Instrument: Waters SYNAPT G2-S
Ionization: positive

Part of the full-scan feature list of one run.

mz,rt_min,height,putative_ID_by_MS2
293.147,3.61,5.3e3,
332.243,3.69,1.9e4,
425.143,3.69,1.4e4,
130.050,3.69,5.6e3,
367.137,3.69,4.5e3,
115.055,3.75,9.9e3,
304.158,3.75,4.3e3,
433.110,3.75,3.8e3,
421.147,3.83,1.2e6,
363.144,3.83,6.6e5,
159.117,3.83,3.7e5,C12H15+
381.154,3.83,1.1e5,
819.304,3.83,1.1e5,
345.133,3.83,4.7e4,
437.119,3.83,4.6e4,
130.066,3.83,3.9e4,
299.128,3.83,3.1e4,
302.196,3.83,3.0e4,
281.117,3.83,2.9e4,
403.136,3.83,2.7e4,
327.123,3.83,2.4e4,
117.070,3.83,2.4e4,
271.133,3.83,2.3e4,
253.123,3.83,1.7e4,
199.112,3.83,1.7e4,
267.122,3.83,1.3e4,
317.138,3.83,1.3e4,
227.107,3.83,1.3e4,
283.133,3.83,1.3e4,
210.054,3.83,1.2e4,
835.269,3.83,1.1e4,
201.128,3.83,1.1e4,
328.212,3.83,1.0e4,
219.060,3.83,1.0e4,
205.123,3.83,1.0e4,
400.128,3.83,9.5e3,
171.117,3.83,9.2e3,
377.090,3.83,9.1e3,
358.222,3.83,8.6e3,
129.070,3.83,7.4e3,
225.127,3.83,6.5e3,
128.063,3.83,6.5e3,
131.086,3.83,6.5e3,
309.112,3.83,6.2e3,
255.138,3.83,5.0e3,
394.035,3.83,4.6e3,
307.115,3.83,4.5e3,
263.106,3.83,4.5e3,
249.111,3.83,4.2e3,
401.139,3.83,3.8e3,
359.132,3.83,3.8e3,
383.131,3.88,2.9e4,
372.238,3.88,1.0e4,
473.200,3.88,7.3e3,
259.095,3.88,5.0e3,
207.101,3.88,4.7e3,
131.050,3.94,1.1e5,
103.055,3.94,6.3e4,
483.147,3.94,3.2e4,
425.144,3.94,1.6e4,
233.117,3.94,8.3e3,
417.115,3.94,8.2e3,
118.066,3.94,7.4e3,
407.133,3.94,7.3e3,
407.167,3.94,6.6e3,
481.131,3.94,5.9e3,
275.090,3.94,5.3e3,
443.154,3.94,5.3e3,
354.228,4.02,7.2e3,
185.115,4.02,6.2e3,
421.147,4.08,1.1e6,
159.117,4.08,2.6e5,C12H15+
245.115,4.08,2.5e5,
205.123,4.08,1.5e5,C13H17O2+
163.076,4.08,9.6e4,C10H11O2+
117.070,4.08,7.9e4,
416.191,4.08,2.8e4,
107.050,4.08,2.2e4,
131.086,4.08,1.6e4,
177.091,4.08,1.5e4,
147.081,4.08,1.5e4,
438.124,4.08,1.5e4,
115.055,4.08,1.4e4,
129.070,4.08,1.3e4,
841.285,4.08,1.2e4,
317.138,4.08,1.2e4,
443.129,4.08,1.2e4,
119.086,4.08,1.2e4,
311.146,4.08,1.1e4,
299.128,4.08,1.1e4,
452.077,4.08,9.7e3,
273.076,4.08,8.8e3,
128.063,4.08,7.3e3,
439.122,4.08,7.3e3,
183.117,4.08,6.4e3,
187.113,4.08,5.5e3,
267.097,4.08,5.2e3,
105.070,4.08,5.1e3,
394.035,4.08,4.3e3,
201.049,4.08,4.1e3,
135.081,4.08,4.0e3,
177.128,4.16,1.5e4,
471.183,4.16,4.0e3,
369.152,4.22,8.4e4,
219.102,4.22,2.6e4,
358.222,4.22,7.4e3,
265.105,4.22,6.9e3,
326.196,4.22,5.5e3,
435.126,4.30,5.6e5,
395.134,4.30,2.0e5,
191.107,4.30,1.8e5,C12H15O2+
847.262,4.30,4.3e4,
377.123,4.30,3.0e4,
359.113,4.30,2.5e4,
451.098,4.30,2.3e4,
145.102,4.30,2.1e4,
226.049,4.30,1.6e4,
173.097,4.30,1.3e4,
331.118,4.30,1.0e4,
317.070,4.30,8.4e3,
417.115,4.30,8.4e3,
349.128,4.30,7.0e3,
303.122,4.30,6.7e3,
457.108,4.30,6.5e3,
391.069,4.30,5.9e3,
313.107,4.30,4.5e3,
397.147,4.36,4.9e3,
130.066,4.42,7.2e4,
303.196,4.42,7.0e3,
285.185,4.42,6.8e3,
409.148,4.42,3.9e3,
369.152,4.50,1.0e6,C16H26NaO8+
293.147,4.50,1.0e6,
271.166,4.50,3.3e5,
311.149,4.50,9.5e4,
130.050,4.50,6.6e4,
254.139,4.50,4.0e4,
129.067,4.50,3.2e4,
385.125,4.50,3.0e4,
265.144,4.50,2.5e4,
135.117,4.50,2.4e4,
125.097,4.50,2.3e4,
107.086,4.50,1.8e4,
328.212,4.50,1.7e4,
193.120,4.50,1.6e4,
153.128,4.50,1.4e4,
247.133,4.50,1.3e4,
391.134,4.50,1.1e4,
275.127,4.50,1.0e4,
276.122,4.50,9.8e3,
385.147,4.50,5.6e3,
315.129,4.50,5.4e3,
257.117,4.50,4.3e3,
229.122,4.50,4.3e3,
231.138,4.50,4.1e3,
209.115,4.50,3.9e3,
435.126,4.56,7.2e5,
429.173,4.56,2.7e5,
219.102,4.56,2.0e5,
259.094,4.56,1.8e5,
191.107,4.56,9.8e4,C12H15O2+
421.147,4.56,9.2e4,
451.099,4.56,4.8e4,
177.128,4.56,4.6e4,
145.102,4.56,4.5e4,
275.060,4.56,3.4e4,
159.117,4.56,3.2e4,
117.070,4.56,3.2e4,
163.076,4.56,2.6e4,
245.115,4.56,1.9e4,
149.133,4.56,1.8e4,
173.096,4.56,1.7e4,
253.142,4.56,1.4e4,
107.050,4.56,9.2e3,
237.112,4.56,9.1e3,
301.162,4.56,8.6e3,
119.086,4.56,8.5e3,
195.138,4.56,8.0e3,
197.081,4.56,7.9e3,
115.055,4.56,7.8e3,
466.055,4.56,6.1e3,
205.123,4.56,5.2e3,
223.133,4.56,5.1e3,
155.086,4.56,4.8e3,
105.070,4.56,4.1e3,
203.110,4.64,4.8e3,
407.131,4.64,4.0e3,
223.073,4.69,7.7e3,
369.152,4.77,4.1e5,C16H26NaO8+
193.063,4.77,2.0e4,
293.138,4.77,1.6e4,
330.228,4.77,1.5e4,
286.201,4.77,1.5e4,
391.133,4.77,1.5e4,
184.057,4.77,9.2e3,
400.081,4.77,6.5e3,
291.121,4.77,4.8e3,
333.131,4.77,3.9e3,
457.204,4.83,3.8e3,
328.212,4.89,1.1e4,
411.163,4.97,4.1e3,
330.228,5.03,6.7e4,
180.102,5.03,7.4e3,
303.087,5.11,9.9e4,
267.121,5.11,4.2e4,
501.099,5.11,2.7e4,
325.068,5.11,7.7e3,
209.117,5.11,4.8e3,
449.178,5.11,4.8e3,
203.107,5.11,3.8e3,
421.147,5.16,2.0e4,
297.167,5.16,6.6e3,
159.117,5.16,5.9e3,
461.106,5.30,7.5e3,
195.913,5.36,3.9e3,
286.202,5.44,1.5e6,
227.128,5.44,4.8e4,
249.110,5.44,8.9e3,
497.142,5.49,1.0e4,
463.157,5.57,2.3e5,C21H28NaO10+
330.228,5.57,8.6e4,
151.076,5.57,7.4e4,
247.133,5.57,2.9e4,
297.221,5.57,1.1e4,
229.123,5.57,7.5e3,
175.076,5.57,4.6e3,
203.107,5.57,4.3e3,
281.117,5.63,7.6e3,
299.128,5.63,6.7e3,
425.141,5.63,3.8e3,
421.147,5.71,2.1e5,
363.144,5.71,7.2e4,C19H23O7+
159.117,5.71,5.7e4,
328.212,5.71,2.3e4,
443.129,5.71,7.0e3,
403.136,5.71,4.7e3,
371.168,5.77,4.0e4,
295.154,5.77,6.1e3,
407.167,5.77,5.4e3,
286.202,5.83,6.4e4,
130.050,5.83,5.4e3,
308.186,5.83,4.5e3,
267.122,5.91,2.7e4,
387.163,5.91,7.1e3,
207.102,5.91,6.0e3,
519.220,5.97,1.9e5,C25H36NaO10+
331.229,5.97,8.3e4,
285.185,5.97,5.7e4,
365.193,5.97,2.2e4,
349.237,5.97,1.4e4,
199.148,5.97,7.1e3,
369.152,5.97,6.7e3,
245.154,5.97,5.3e3,
197.133,5.97,4.2e3,
183.117,5.97,4.1e3,
423.162,5.97,3.9e3,
141.071,5.97,3.8e3,
330.228,6.05,1.5e5,
469.204,6.05,2.2e4,
180.103,6.05,1.9e4,
298.201,6.05,1.8e4,
287.126,6.05,1.2e4,
372.238,6.05,8.4e3,
463.157,6.05,6.9e3,
203.107,6.05,5.7e3,
455.225,6.11,2.9e4,
435.199,6.11,1.9e4,
431.188,6.11,7.5e3,
201.164,6.11,7.4e3,
533.235,6.11,6.6e3,
435.162,6.11,4.9e3,
407.166,6.11,4.8e3,
477.172,6.11,4.3e3,
201.128,6.11,3.9e3,
313.220,6.19,2.6e5,
308.186,6.19,2.2e5,
159.117,6.19,1.9e5,
163.076,6.19,1.1e5,C10H11O2+
347.222,6.19,1.1e5,C21H31O4+
205.123,6.19,1.0e5,
245.115,6.19,1.0e5,
117.070,6.19,6.0e4,
329.211,6.19,5.8e4,
563.245,6.19,5.7e4,
455.188,6.19,3.9e4,
267.097,6.19,3.2e4,
253.144,6.19,3.0e4,
107.050,6.19,2.7e4,
324.181,6.19,1.9e4,
177.092,6.19,1.7e4,
131.086,6.19,1.5e4,
119.086,6.19,1.5e4,
249.112,6.19,1.4e4,
147.081,6.19,1.4e4,
115.055,6.19,1.1e4,
247.094,6.19,1.1e4,
275.126,6.19,9.5e3,
385.147,6.19,9.2e3,
129.070,6.19,8.6e3,
299.202,6.19,7.3e3,
123.118,6.19,6.8e3,
317.211,6.19,6.8e3,
105.070,6.19,5.7e3,
269.190,6.19,5.7e3,
531.204,6.19,5.6e3,
161.096,6.19,4.2e3,
203.071,6.19,4.1e3,
165.091,6.19,3.8e3,
310.202,6.25,2.7e6,
251.128,6.25,6.7e4,
145.065,6.25,2.1e4,
273.110,6.25,1.5e4,
419.131,6.25,1.5e4,
402.286,6.25,1.2e4,
332.184,6.25,1.2e4,
149.097,6.25,1.0e4,
175.112,6.25,4.8e3,
297.167,6.25,4.6e3,
449.178,6.25,4.3e3,
300.217,6.31,2.1e5,C16H30NO4+
565.261,6.31,1.7e5,
457.204,6.31,1.2e5,
223.169,6.31,1.4e4,
507.257,6.31,1.3e4,
171.081,6.31,8.9e3,
241.144,6.31,8.1e3,
205.159,6.31,7.6e3,
283.205,6.31,7.0e3,
281.173,6.31,6.5e3,
593.332,6.31,6.2e3,
297.221,6.31,6.2e3,
355.263,6.31,5.5e3,
189.091,6.31,5.4e3,
318.211,6.31,5.4e3,
143.086,6.31,4.9e3,
187.148,6.31,4.2e3,
259.094,6.39,6.4e5,
219.102,6.39,2.7e5,
191.107,6.39,1.4e5,C12H15O2+
145.102,6.39,5.8e4,
274.144,6.39,5.5e4,
177.128,6.39,4.9e4,
173.096,6.39,2.2e4,
490.264,6.39,1.5e4,
288.159,6.39,1.3e4,
505.240,6.39,1.2e4,
411.162,6.39,1.1e4,
155.086,6.39,7.6e3,
343.136,6.39,6.2e3,
409.146,6.39,6.2e3,
128.063,6.39,6.1e3,
360.274,6.39,5.7e3,
133.102,6.39,4.5e3,
235.132,6.39,4.0e3,
358.259,6.45,6.0e4,
412.284,6.45,2.4e4,
253.195,6.45,1.8e4,
271.206,6.45,1.8e4,C19H27O+
365.121,6.45,1.8e4,
121.102,6.45,1.4e4,
354.228,6.45,8.9e3,
123.117,6.45,7.9e3,
151.112,6.45,5.0e3,
169.123,6.45,4.7e3,
337.252,6.45,4.3e3,
305.186,6.45,4.0e3,
501.231,6.45,4.0e3,
367.136,6.53,3.4e4,
267.122,6.53,1.9e4,
453.173,6.53,1.8e4,
414.300,6.53,1.3e4,
199.022,6.53,9.6e3,
476.191,6.53,9.0e3,
293.136,6.53,5.7e3,
135.081,6.53,5.0e3,
333.243,6.53,4.0e3,
344.243,6.59,5.5e4,
413.178,6.59,3.7e4,
291.121,6.59,2.9e4,
336.217,6.59,2.8e4,
400.269,6.59,2.6e4,
453.209,6.59,2.4e4,
287.201,6.59,2.3e4,
503.224,6.59,1.7e4,
237.185,6.59,1.7e4,
435.199,6.59,1.3e4,
237.149,6.59,1.1e4,
529.262,6.59,9.3e3,
549.266,6.59,6.4e3,
201.164,6.59,6.4e3,
391.173,6.59,6.4e3,
427.195,6.59,5.7e3,
411.235,6.59,5.2e3,
477.262,6.59,4.6e3,
389.120,6.59,4.3e3,
219.174,6.59,4.2e3,
567.205,6.67,1.7e5,
302.233,6.67,1.4e5,
153.128,6.67,2.4e4,
465.248,6.67,1.6e4,
